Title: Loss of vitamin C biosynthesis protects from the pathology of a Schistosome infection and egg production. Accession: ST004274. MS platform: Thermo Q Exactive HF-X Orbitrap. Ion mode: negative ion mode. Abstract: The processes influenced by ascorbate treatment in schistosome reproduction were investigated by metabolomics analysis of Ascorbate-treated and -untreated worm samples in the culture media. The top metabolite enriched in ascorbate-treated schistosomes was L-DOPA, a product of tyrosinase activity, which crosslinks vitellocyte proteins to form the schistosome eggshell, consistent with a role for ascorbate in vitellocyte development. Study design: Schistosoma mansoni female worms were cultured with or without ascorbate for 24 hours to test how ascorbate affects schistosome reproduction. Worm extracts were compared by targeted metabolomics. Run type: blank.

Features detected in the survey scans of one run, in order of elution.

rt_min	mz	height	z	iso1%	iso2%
13.30	280.983	1.0e5	-	-	-
13.32	165.058	4.1e5	-	-	-
13.32	121.039	1.0e5	-	-	-
13.32	116.934	8.3e4	-	-	-
13.32	196.983	7.2e4	-	-	-
13.36	140.986	9.7e4	-	-	-
13.38	89.026	1.3e5	-	-	-
13.38	165.031	7.9e4	-	-	-
13.39	165.023	2.6e5	-	-	-
13.39	141.048	8.1e4	-	-	-
13.41	76.970	1.5e5	-	-	-
13.41	155.037	7.3e4	-	-	-
13.41	236.065	7.2e4	-	-	-
13.41	556.869	7.2e4	-	-	-
13.43	262.955	1.5e5	-	-	-
13.43	255.241	9.5e4	-	-	-
13.43	77.040	7.3e4	-	-	-
13.45	164.981	3.9e5	-	-	-
13.45	121.005	1.1e5	-	-	-
13.45	137.035	7.4e4	-	-	-
13.47	96.977	7.0e4	-	-	-
13.49	165.024	2.0e5	-	-	-
13.49	113.061	7.5e4	-	-	-
13.51	165.015	3.2e5	-	-	-
13.51	344.958	8.6e4	-	-	-
13.53	94.993	3.5e5	-	-	-
13.55	137.003	1.4e6	-	-	-
13.57	255.225	1.4e5	-	-	-
13.57	246.981	1.3e5	-	-	-
13.57	474.866	9.6e4	-	-	-
13.59	220.945	1.3e5	-	-	-
13.61	137.035	7.0e4	-	-	-
13.63	114.936	1.4e5	-	-	-
13.63	165.006	1.1e5	-	-	-
13.65	137.003	1.6e6	1	3	-
13.65	94.994	2.2e5	-	-	-
13.65	283.257	9.3e4	-	-	-
13.65	283.354	8.4e4	-	-	-
13.66	270.102	6.4e5	-	-	-
13.66	165.059	3.8e5	-	-	-
13.66	161.045	2.6e5	-	-	-
13.68	119.059	1.5e5	-	-	-
13.68	255.310	1.4e5	-	-	-
13.68	225.415	9.9e4	-	-	-
13.70	165.016	2.3e5	-	-	-
13.72	94.994	2.8e5	-	-	-
13.72	157.994	1.1e5	-	-	-
13.78	165.015	2.9e5	-	-	-
13.78	154.966	8.8e4	-	-	-
13.80	370.881	1.9e5	-	-	-
13.80	95.025	1.5e5	-	-	-
13.80	155.005	1.5e5	-	-	-
13.80	121.039	8.5e4	-	-	-
13.82	119.037	9.4e4	-	-	-
13.82	260.874	7.8e4	-	-	-
13.82	283.177	7.6e4	-	-	-
13.84	238.892	6.5e5	-	-	-
13.84	165.023	2.9e5	-	-	-
13.84	255.156	1.3e5	-	-	-
13.86	137.940	2.8e5	-	-	-
13.86	407.902	2.4e5	-	-	-
13.86	194.910	1.4e5	-	-	-
13.86	77.040	7.7e4	-	-	-
13.86	137.035	7.5e4	-	-	-
13.86	165.033	7.1e4	-	-	-
13.92	210.932	4.0e5	-	-	-
13.92	225.417	7.3e4	-	-	-
13.92	174.827	7.2e4	-	-	-
13.94	101.024	1.0e6	-	-	-
13.94	154.960	2.6e5	-	-	-
13.94	334.969	1.2e5	-	-	-
13.94	165.031	7.8e4	-	-	-
13.95	208.935	9.1e5	-	-	-
13.95	155.005	1.5e5	-	-	-
13.97	94.994	2.6e5	-	-	-
14.01	250.948	4.8e5	-	-	-
14.01	470.895	9.7e4	-	-	-
14.01	147.030	9.1e4	-	-	-
14.01	173.118	7.0e4	-	-	-
14.05	232.937	1.2e5	-	-	-
14.05	209.934	1.0e5	-	-	-
14.07	165.059	4.4e5	1	10	-
14.07	94.993	3.4e5	-	-	-
14.07	155.038	7.6e4	-	-	-
14.09	170.833	5.0e5	-	-	-
14.09	164.980	4.4e5	-	-	-
14.09	168.836	3.6e5	-	-	-
14.09	165.015	3.6e5	-	-	-
14.09	263.035	2.9e5	-	-	-
14.09	172.830	2.7e5	-	-	-
14.09	196.902	1.7e5	-	-	-
14.09	174.829	1.2e5	-	-	-
14.09	172.832	8.5e4	-	-	-
14.09	124.004	8.0e4	-	-	-
14.15	135.945	7.2e5	-	-	-
14.17	165.059	4.2e5	-	-	-
14.17	165.016	2.5e5	-	-	-
14.17	119.033	1.9e5	-	-	-
14.17	139.007	1.1e5	-	-	-
14.17	137.036	7.0e4	-	-	-
14.19	255.226	1.5e5	-	-	-
14.19	488.905	7.4e4	-	-	-
14.19	410.928	7.3e4	-	-	-
14.21	116.972	2.2e5	-	-	-
14.22	101.024	1.0e6	-	-	-
14.22	238.994	1.0e5	-	-	-
14.22	239.077	7.1e4	-	-	-
14.24	102.020	1.8e5	-	-	-
14.24	310.915	1.8e5	-	-	-
14.24	370.936	9.9e4	-	-	-
14.24	274.948	7.3e4	-	-	-
14.24	155.037	7.2e4	-	-	-
14.26	94.994	3.2e5	-	-	-
14.26	255.310	1.3e5	-	-	-
14.26	165.026	9.5e4	-	-	-
14.26	181.018	7.6e4	-	-	-
14.28	352.925	1.2e5	-	-	-
14.28	119.038	7.8e4	-	-	-
14.30	276.932	8.1e4	-	-	-
14.32	165.023	2.8e5	-	-	-
14.32	232.937	1.1e5	-	-	-
14.32	255.241	1.0e5	-	-	-
14.32	118.969	9.0e4	-	-	-
14.32	196.065	7.3e4	-	-	-
14.34	140.986	7.6e4	-	-	-
14.36	328.925	8.4e5	1	17	5
14.36	194.910	1.2e5	-	-	-
14.38	572.843	9.1e4	-	-	-
14.40	406.902	1.0e6	-	-	-
14.40	408.899	1.3e5	-	-	-
14.40	223.029	9.9e4	-	-	-
14.40	474.866	8.8e4	-	-	-
14.40	283.176	8.4e4	-	-	-
14.40	438.900	7.4e4	-	-	-
14.42	137.004	1.6e6	-	-	-
14.42	283.257	1.0e5	-	-	-
14.44	101.025	8.0e5	1	6	-
14.44	330.921	2.2e5	-	-	-
14.44	119.032	1.0e5	-	-	-
14.46	297.153	9.1e4	-	-	-
14.46	119.037	8.3e4	-	-	-
14.46	283.178	7.2e4	-	-	-
14.48	165.024	1.8e5	-	-	-
14.48	299.002	1.7e5	-	-	-
14.48	99.009	1.3e5	-	-	-
14.50	256.992	7.3e5	-	-	-
14.50	172.970	4.2e5	-	-	-
14.50	94.993	3.4e5	-	-	-
14.50	196.902	1.1e5	-	-	-
